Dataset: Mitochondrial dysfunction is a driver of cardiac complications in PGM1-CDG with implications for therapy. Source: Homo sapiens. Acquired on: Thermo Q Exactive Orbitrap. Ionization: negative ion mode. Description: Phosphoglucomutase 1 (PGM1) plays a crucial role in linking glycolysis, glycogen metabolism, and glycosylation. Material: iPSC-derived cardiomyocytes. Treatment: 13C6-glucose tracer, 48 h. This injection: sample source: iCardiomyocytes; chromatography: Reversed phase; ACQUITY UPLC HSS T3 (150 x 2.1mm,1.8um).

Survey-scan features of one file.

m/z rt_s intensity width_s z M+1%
342.228 1692 7.6e7 11 1 19
115.921 1692 3.1e7 9 - -
142.124 1692 2.4e7 11 1 9
115.921 1695 3.0e7 6 - -
284.223 1695 2.8e7 16 1 18
344.243 1695 2.1e7 17 - -
87.045 1698 2.0e7 18 - -
212.075 1702 4.7e7 22 - -
115.921 1702 3.2e7 6 - -
115.921 1707 3.2e7 3 - -
115.921 1711 3.2e7 9 - -
326.233 1714 1.5e8 13 1 20
87.045 1715 1.9e7 3 - -
212.075 1715 4.5e7 10 - -
115.921 1719 3.1e7 3 - -
265.148 1719 1.9e7 9 1 12
87.045 1720 1.9e7 7 - -
87.045 1725 2.0e7 4 - -
115.921 1727 2.4e7 3 - -
87.045 1734 2.0e7 16 - -
212.075 1735 4.8e7 26 - -
115.921 1736 2.4e7 6 - -
115.921 1740 2.4e7 8 - -
87.045 1752 2.0e7 3 - -
115.921 1754 2.3e7 2 - -
328.249 1755 2.7e7 12 1 20
115.921 1756 2.6e7 4 - -
311.168 1761 2.5e7 11 1 18
212.075 1762 5.1e7 22 - -
87.045 1762 1.9e7 13 - -
87.045 1769 1.8e7 3 - -
87.045 1771 2.0e7 6 - -
210.150 1772 1.9e7 19 - -
115.921 1774 2.5e7 11 - -
212.075 1777 5.2e7 14 - -
115.921 1777 2.2e7 5 - -
212.075 1782 5.4e7 5 - -
87.045 1782 1.9e7 5 - -
115.921 1782 2.4e7 4 - -
115.921 1785 2.2e7 4 - -
